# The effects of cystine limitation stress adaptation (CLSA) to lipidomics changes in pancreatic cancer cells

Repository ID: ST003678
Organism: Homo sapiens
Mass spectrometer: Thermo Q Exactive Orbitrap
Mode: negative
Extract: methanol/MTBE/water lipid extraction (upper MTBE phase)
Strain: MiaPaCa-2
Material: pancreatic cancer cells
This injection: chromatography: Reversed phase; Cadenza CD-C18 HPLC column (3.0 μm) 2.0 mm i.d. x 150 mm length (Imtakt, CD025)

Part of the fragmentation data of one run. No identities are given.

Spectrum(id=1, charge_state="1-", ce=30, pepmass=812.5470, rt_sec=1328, mzs=[93.857, 140.013, 160.821, 196.039, 226.979, 255.234, 281.249, 282.252, 283.264, 309.280, 384.264, 700.292, 714.111], intensities=[1, 6, 1, 2, 1, 9, 100, 2, 32, 13, 1, 1, 1])

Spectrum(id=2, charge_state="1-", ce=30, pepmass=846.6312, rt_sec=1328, mzs=[112.987, 168.044, 257.791, 269.249, 281.249, 297.280, 303.233, 309.280, 329.249, 359.296, 498.376, 506.181, 815.450, 830.826], intensities=[7, 4, 4, 100, 77, 28, 7, 52, 7, 8, 4, 4, 4, 4])

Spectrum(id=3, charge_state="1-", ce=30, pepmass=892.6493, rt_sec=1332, mzs=[78.959, 152.997, 229.196, 283.243, 303.233, 327.234, 365.345, 457.222, 485.096, 491.111, 504.380, 522.394, 712.715, 833.667], intensities=[7, 19, 7, 55, 41, 100, 6, 6, 6, 7, 7, 48, 6, 6])

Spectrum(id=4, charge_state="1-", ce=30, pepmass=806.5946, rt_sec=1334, mzs=[168.044, 208.862, 216.820, 222.015, 255.233, 256.236, 281.249, 283.264, 323.345, 359.296, 360.298, 373.069, 446.304, 464.315], intensities=[7, 1, 1, 2, 100, 3, 7, 41, 1, 78, 2, 2, 2, 7])

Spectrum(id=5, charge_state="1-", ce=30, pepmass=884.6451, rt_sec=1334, mzs=[71.063, 71.065, 95.094, 224.070, 255.233, 279.234, 281.249, 281.736, 283.265, 333.280, 361.312, 637.582, 717.838, 865.684], intensities=[8, 7, 8, 10, 69, 11, 8, 7, 50, 89, 100, 7, 8, 7])

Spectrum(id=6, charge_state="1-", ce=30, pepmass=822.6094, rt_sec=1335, mzs=[77.937, 90.024, 91.085, 118.099, 140.013, 155.907, 220.264, 279.233, 281.249, 361.311, 499.445, 536.773, 616.317, 799.670], intensities=[9, 9, 9, 9, 12, 11, 14, 39, 100, 40, 10, 11, 12, 10])

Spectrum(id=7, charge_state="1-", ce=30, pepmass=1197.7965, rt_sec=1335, mzs=[89.025, 101.026, 113.025, 119.036, 143.036, 161.046, 179.057, 221.067, 496.091, 539.751, 714.845, 715.635, 949.573, 970.489], intensities=[52, 100, 50, 20, 28, 55, 25, 28, 14, 15, 15, 15, 16, 16])

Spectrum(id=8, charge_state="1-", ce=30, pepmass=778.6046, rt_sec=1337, mzs=[241.218, 255.233, 256.236, 269.249, 294.837, 329.249, 331.265, 359.297, 383.812, 462.337, 464.316, 480.347, 762.752], intensities=[5, 100, 2, 8, 1, 2, 25, 1, 1, 2, 2, 4, 1])

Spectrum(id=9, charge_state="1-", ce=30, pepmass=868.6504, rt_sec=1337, mzs=[78.959, 152.997, 331.265, 332.267, 363.328, 476.351, 494.361], intensities=[1, 2, 100, 5, 2, 3, 8])

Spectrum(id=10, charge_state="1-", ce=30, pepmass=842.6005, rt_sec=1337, mzs=[78.959, 96.961, 96.971, 152.997, 253.217, 281.249, 283.264, 309.280, 337.312, 338.315, 365.342, 417.242, 473.305, 491.313], intensities=[28, 5, 7, 53, 2, 41, 2, 10, 100, 5, 6, 2, 12, 10])

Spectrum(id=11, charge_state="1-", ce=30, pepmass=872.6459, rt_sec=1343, mzs=[78.959, 156.090, 168.044, 224.070, 253.218, 267.233, 281.249, 282.253, 282.836, 295.265, 309.281, 323.296, 337.310, 476.237], intensities=[1, 1, 5, 5, 2, 5, 100, 2, 1, 22, 15, 43, 1, 1])

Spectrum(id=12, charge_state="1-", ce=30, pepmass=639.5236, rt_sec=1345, mzs=[74.040, 137.029, 205.782, 231.264, 249.844, 354.846, 396.131, 445.357, 486.143], intensities=[75, 79, 75, 82, 95, 80, 100, 82, 86])

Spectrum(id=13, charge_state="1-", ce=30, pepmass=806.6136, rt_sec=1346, mzs=[71.014, 78.959, 89.025, 101.025, 138.114, 255.233, 281.249, 283.264, 331.264, 357.281, 359.296, 474.335, 492.346, 577.444], intensities=[5, 3, 12, 11, 3, 55, 5, 18, 100, 4, 17, 5, 7, 3])

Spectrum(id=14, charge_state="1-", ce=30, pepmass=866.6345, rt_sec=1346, mzs=[259.243, 303.233, 383.902, 410.850, 455.265, 520.378, 528.356, 582.167], intensities=[5, 100, 3, 3, 3, 17, 3, 3])

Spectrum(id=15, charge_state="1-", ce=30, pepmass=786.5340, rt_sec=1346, mzs=[69.065, 127.964, 140.013, 196.039, 227.881, 255.233, 277.283, 281.249, 283.265, 341.964, 379.019, 395.932, 676.426], intensities=[2, 2, 2, 2, 2, 100, 2, 2, 28, 2, 2, 2, 2])

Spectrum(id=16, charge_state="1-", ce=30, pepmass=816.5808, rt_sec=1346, mzs=[78.959, 101.063, 152.997, 168.962, 255.233, 281.249, 283.264, 309.280, 337.311, 407.365, 473.304, 544.966, 565.953, 734.300], intensities=[29, 5, 57, 5, 46, 7, 21, 100, 81, 5, 17, 5, 5, 5])

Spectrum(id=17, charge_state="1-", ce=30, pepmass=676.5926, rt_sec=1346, mzs=[64.037, 72.062, 92.993, 197.868, 255.233, 307.087, 368.906, 382.154, 570.263, 627.861], intensities=[61, 64, 71, 80, 81, 100, 74, 70, 82, 66])

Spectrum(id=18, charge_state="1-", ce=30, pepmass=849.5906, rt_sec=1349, mzs=[140.013, 255.233, 256.237, 281.249, 282.253, 331.266, 332.269, 359.295, 360.301, 387.327, 388.331, 452.739, 532.349, 784.682], intensities=[8, 10, 11, 100, 81, 10, 9, 13, 8, 39, 14, 9, 8, 8])

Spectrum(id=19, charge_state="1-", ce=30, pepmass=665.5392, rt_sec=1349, mzs=[53.953, 54.078, 70.012, 70.013, 107.849, 125.103, 186.235, 224.034, 258.165, 367.944, 445.701, 525.763], intensities=[24, 24, 100, 31, 28, 26, 25, 25, 29, 27, 26, 28])

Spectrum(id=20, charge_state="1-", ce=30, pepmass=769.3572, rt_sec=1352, mzs=[61.988, 333.280], intensities=[100, 2])

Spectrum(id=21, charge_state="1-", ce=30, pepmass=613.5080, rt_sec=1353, mzs=[132.991, 159.028, 179.854, 263.797, 298.848], intensities=[100, 96, 90, 100, 95])

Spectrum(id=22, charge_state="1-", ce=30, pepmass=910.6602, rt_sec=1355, mzs=[78.899, 112.987, 231.182, 255.233, 281.248, 283.265, 331.962, 359.296, 360.300, 385.095, 389.385, 551.210, 723.493, 802.077], intensities=[2, 5, 2, 3, 3, 41, 3, 100, 6, 3, 3, 2, 3, 2])

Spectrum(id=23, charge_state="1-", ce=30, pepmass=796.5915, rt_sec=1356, mzs=[140.013, 253.218, 255.233, 279.233, 281.249, 283.264, 307.266, 333.280, 334.284, 335.297, 337.311, 361.312, 481.479, 701.372], intensities=[4, 3, 14, 29, 18, 31, 3, 100, 3, 4, 9, 18, 3, 3])

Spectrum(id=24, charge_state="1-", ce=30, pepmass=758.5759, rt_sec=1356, mzs=[63.049, 83.886, 106.082, 140.013, 187.862, 249.822, 269.249, 281.249, 283.264, 295.262, 297.280, 302.717, 309.280, 572.255], intensities=[2, 2, 2, 4, 2, 2, 10, 100, 3, 2, 33, 2, 12, 2])

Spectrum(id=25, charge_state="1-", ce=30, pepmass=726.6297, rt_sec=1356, mzs=[61.988, 71.014, 101.025, 212.850, 364.359, 365.343, 381.345, 381.730, 390.690, 406.369, 408.384, 420.386, 514.594, 680.621], intensities=[9, 35, 9, 8, 41, 68, 9, 8, 8, 18, 43, 100, 8, 36])

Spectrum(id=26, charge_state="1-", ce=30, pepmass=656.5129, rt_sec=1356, mzs=[61.988, 82.059, 116.935, 198.156, 210.846, 255.233, 286.264, 304.862, 412.795, 434.819, 472.374, 608.644, 621.169], intensities=[100, 6, 7, 6, 6, 8, 6, 7, 7, 6, 7, 7, 8])

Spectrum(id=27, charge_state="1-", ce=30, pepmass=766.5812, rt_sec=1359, mzs=[67.976, 78.939, 80.103, 160.099, 221.859, 266.018, 303.233, 333.280, 344.019, 347.296, 548.521, 591.068, 676.900, 708.161], intensities=[7, 6, 7, 6, 7, 6, 12, 33, 7, 100, 8, 8, 7, 11])

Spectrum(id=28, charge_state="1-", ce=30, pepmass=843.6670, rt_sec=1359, mzs=[78.959, 87.073, 87.076, 122.986, 152.997, 168.044, 253.218, 281.249, 282.253, 309.280, 337.311, 338.315, 783.644, 784.647], intensities=[34, 1, 3, 3, 5, 100, 2, 7, 2, 7, 4, 3, 77, 8])

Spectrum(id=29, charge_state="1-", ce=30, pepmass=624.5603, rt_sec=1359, mzs=[61.988, 71.042, 100.114, 184.081, 191.061, 341.673, 434.372, 514.112, 548.537, 578.552], intensities=[100, 62, 68, 68, 64, 73, 72, 94, 94, 81])

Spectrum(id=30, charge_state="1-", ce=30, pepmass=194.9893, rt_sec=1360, mzs=[130.994, 131.997, 151.077, 154.994, 194.989], intensities=[100, 1, 2, 2, 3])

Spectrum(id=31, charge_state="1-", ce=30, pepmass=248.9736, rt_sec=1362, mzs=[103.921, 112.987, 248.974], intensities=[1, 8, 100])

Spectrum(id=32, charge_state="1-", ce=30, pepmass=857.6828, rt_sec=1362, mzs=[59.946, 77.025, 78.959, 158.841, 168.044, 295.743, 340.341, 512.595, 617.194, 630.563, 635.687, 647.572, 797.657, 828.688], intensities=[4, 5, 34, 5, 100, 5, 5, 5, 4, 4, 5, 4, 76, 5])

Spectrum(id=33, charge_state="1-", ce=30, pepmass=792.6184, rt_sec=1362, mzs=[66.898, 255.233, 281.249, 296.062, 494.361, 567.204, 587.434, 593.442], intensities=[3, 100, 3, 3, 5, 3, 3, 3])

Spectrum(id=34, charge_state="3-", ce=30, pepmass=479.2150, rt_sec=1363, mzs=[297.375, 355.017, 388.715, 437.267, 518.532, 648.208, 706.635, 915.663, 1072.930, 1107.048, 1108.900, 1128.521, 1142.779, 1341.897], intensities=[69, 75, 76, 73, 69, 81, 70, 93, 79, 100, 79, 94, 73, 82])

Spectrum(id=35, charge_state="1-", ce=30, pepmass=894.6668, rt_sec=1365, mzs=[78.959, 152.997, 281.249, 285.259, 303.233, 329.249, 330.252, 331.266, 389.343, 504.383, 522.393, 534.307, 767.723, 821.293], intensities=[3, 2, 2, 7, 7, 100, 7, 2, 3, 2, 16, 2, 1, 1])

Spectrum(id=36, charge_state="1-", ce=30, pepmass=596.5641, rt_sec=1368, mzs=[63.060, 71.038, 71.902, 162.184, 229.202, 276.128, 487.465], intensities=[72, 73, 82, 72, 100, 79, 93])

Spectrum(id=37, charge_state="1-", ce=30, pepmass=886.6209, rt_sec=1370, mzs=[112.987, 354.696, 419.213, 627.836, 828.404], intensities=[100, 2, 2, 2, 2])

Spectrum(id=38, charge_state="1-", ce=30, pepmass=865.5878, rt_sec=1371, mzs=[78.869, 78.959, 152.997, 171.132, 223.001, 241.012, 283.264, 297.038, 310.258, 419.259, 469.495, 581.311, 725.208, 865.589], intensities=[6, 9, 22, 6, 10, 38, 100, 6, 7, 17, 5, 12, 5, 19])

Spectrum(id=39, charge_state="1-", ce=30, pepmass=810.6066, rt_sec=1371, mzs=[59.936, 102.999, 138.843, 146.102, 164.199, 256.744, 267.234, 281.249, 349.311, 462.460, 565.110, 617.955, 681.120], intensities=[5, 4, 4, 4, 4, 4, 7, 100, 37, 5, 4, 5, 4])

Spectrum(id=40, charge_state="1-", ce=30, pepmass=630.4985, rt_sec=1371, mzs=[50.999, 58.932, 61.988, 113.915, 164.846, 168.001, 168.125, 181.837, 376.154, 411.250, 455.971, 457.344, 582.798, 585.628], intensities=[45, 57, 100, 53, 58, 45, 44, 53, 57, 59, 52, 50, 58, 57])

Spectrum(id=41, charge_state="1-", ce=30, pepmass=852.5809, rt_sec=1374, mzs=[64.056, 100.101, 113.012, 267.233, 281.249, 323.296, 370.828, 740.821, 843.170], intensities=[8, 8, 9, 18, 100, 33, 9, 10, 10])

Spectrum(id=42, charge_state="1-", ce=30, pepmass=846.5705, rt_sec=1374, mzs=[168.044, 174.100, 255.233, 259.244, 281.249, 283.264, 295.265, 297.280, 303.233, 335.296, 336.300, 337.303, 492.348, 617.176], intensities=[9, 6, 22, 6, 42, 6, 33, 10, 100, 34, 53, 8, 6, 6])

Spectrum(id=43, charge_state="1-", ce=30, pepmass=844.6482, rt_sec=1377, mzs=[78.959, 168.044, 253.217, 255.233, 279.234, 280.237, 281.249, 307.265, 309.280, 335.296, 336.299, 448.320, 466.331, 784.642], intensities=[5, 6, 1, 8, 1, 1, 6, 4, 4, 100, 4, 2, 7, 6])

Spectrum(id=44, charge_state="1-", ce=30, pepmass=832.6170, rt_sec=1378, mzs=[64.960, 179.989, 244.192, 255.233, 281.250, 283.264, 303.233, 328.934, 329.249, 340.960, 496.399, 503.564, 652.587, 685.188], intensities=[11, 14, 11, 18, 100, 44, 52, 11, 73, 11, 12, 12, 10, 14])

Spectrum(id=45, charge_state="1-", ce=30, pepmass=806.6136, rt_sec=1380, mzs=[78.959, 167.891, 168.044, 171.105, 177.819, 220.826, 255.233, 259.243, 303.233, 308.724, 357.280, 502.366, 520.378, 746.627], intensities=[9, 4, 24, 4, 4, 4, 9, 8, 100, 5, 29, 7, 6, 17])

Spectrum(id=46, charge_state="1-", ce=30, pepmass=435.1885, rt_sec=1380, mzs=[63.931, 79.980, 87.009, 99.046, 111.944, 113.062, 153.155, 167.065, 247.855, 250.058, 409.345], intensities=[55, 52, 100, 54, 54, 78, 61, 56, 64, 63, 56])

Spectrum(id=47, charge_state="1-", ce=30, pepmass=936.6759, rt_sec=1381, mzs=[88.068, 112.987, 121.060, 136.061, 168.044, 224.069, 230.815, 259.243, 303.233, 304.237, 365.343, 404.900, 674.949, 765.706], intensities=[2, 4, 2, 2, 5, 3, 2, 11, 100, 4, 61, 3, 2, 3])

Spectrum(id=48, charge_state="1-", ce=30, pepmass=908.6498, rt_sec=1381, mzs=[63.054, 68.996, 83.865, 112.020, 112.987, 134.050, 182.002, 224.897, 333.121, 465.370, 551.124, 599.573, 704.227], intensities=[4, 5, 3, 4, 100, 3, 3, 3, 5, 4, 4, 4, 4])

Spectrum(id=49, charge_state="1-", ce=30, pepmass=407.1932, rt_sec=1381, mzs=[57.034, 70.900, 72.052, 72.882, 83.890, 87.009, 99.046, 100.132, 106.917, 111.046, 113.062, 172.825, 243.765, 400.362], intensities=[94, 50, 50, 54, 51, 77, 100, 49, 46, 54, 69, 58, 61, 55])

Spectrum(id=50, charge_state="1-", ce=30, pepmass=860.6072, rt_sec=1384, mzs=[61.988, 71.064, 112.987, 236.817, 255.233, 296.187, 333.354, 361.295, 419.181, 453.262, 479.989, 616.691, 618.374, 623.674], intensities=[1, 2, 100, 1, 2, 1, 1, 1, 1, 1, 1, 1, 1, 1])

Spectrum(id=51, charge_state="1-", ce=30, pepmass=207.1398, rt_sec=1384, mzs=[68.996, 87.926, 92.997, 101.913, 103.921, 118.994, 141.018, 142.993, 143.014, 162.984, 163.005, 166.993, 187.000, 207.140], intensities=[1, 1, 2, 1, 2, 14, 1, 1, 1, 57, 4, 6, 7, 100])

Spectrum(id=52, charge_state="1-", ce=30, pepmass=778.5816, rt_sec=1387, mzs=[55.068, 65.057, 255.234, 293.083, 303.233, 388.735, 539.375], intensities=[15, 17, 62, 16, 100, 18, 16])

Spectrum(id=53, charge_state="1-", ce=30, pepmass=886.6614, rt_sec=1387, mzs=[78.959, 112.987, 168.044, 224.070, 253.218, 281.249, 282.253, 309.280, 310.284, 337.312, 338.315, 365.343, 560.998, 562.389], intensities=[2, 18, 6, 5, 9, 100, 4, 53, 2, 52, 2, 3, 1, 2])

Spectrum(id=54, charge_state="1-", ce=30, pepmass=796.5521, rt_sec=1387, mzs=[93.967, 255.233, 256.237, 257.239, 258.241, 267.269, 281.249, 283.265, 309.280, 311.296, 333.281, 446.305, 464.315, 509.002], intensities=[2, 9, 10, 4, 2, 2, 100, 3, 4, 3, 5, 2, 7, 2])

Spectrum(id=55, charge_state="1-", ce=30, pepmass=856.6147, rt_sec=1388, mzs=[78.959, 96.971, 152.997, 267.233, 275.792, 281.248, 351.327, 359.857, 365.343, 459.731, 487.321, 634.473, 655.268, 794.194], intensities=[24, 6, 82, 7, 5, 33, 100, 4, 27, 5, 24, 5, 5, 5])

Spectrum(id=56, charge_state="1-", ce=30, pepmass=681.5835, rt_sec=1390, mzs=[61.988, 89.118, 105.999, 200.876, 222.855, 275.054, 308.071, 375.879, 481.481, 646.418], intensities=[100, 1, 1, 1, 2, 1, 1, 1, 1, 2])

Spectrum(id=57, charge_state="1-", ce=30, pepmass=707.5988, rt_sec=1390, mzs=[57.975, 61.988, 70.925, 74.963, 87.009, 150.939, 181.186, 218.916, 383.686, 407.390, 428.363, 433.951, 498.079, 581.837], intensities=[1, 100, 2, 1, 2, 1, 1, 1, 1, 1, 1, 1, 1, 1])

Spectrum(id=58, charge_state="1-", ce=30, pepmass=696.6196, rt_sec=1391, mzs=[57.920, 61.988, 69.034, 69.036, 73.074, 131.041, 132.010, 158.916, 221.896, 222.249, 227.743, 240.279, 364.360, 406.370], intensities=[14, 16, 35, 100, 16, 14, 12, 13, 12, 14, 14, 12, 46, 55])

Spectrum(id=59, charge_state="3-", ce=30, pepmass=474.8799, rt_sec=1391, mzs=[107.964, 117.685, 137.937, 143.262, 151.882, 297.677, 424.931, 569.589, 587.547, 626.595, 980.792, 1015.740], intensities=[57, 64, 70, 66, 75, 69, 73, 88, 81, 74, 84, 100])

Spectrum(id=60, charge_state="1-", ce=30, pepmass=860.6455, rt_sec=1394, mzs=[64.885, 112.987, 150.135, 155.001, 168.044, 215.093, 224.070, 227.202, 227.739, 254.037, 255.233, 256.237, 337.312, 365.343], intensities=[1, 73, 1, 1, 8, 6, 3, 33, 2, 2, 100, 2, 38, 15])
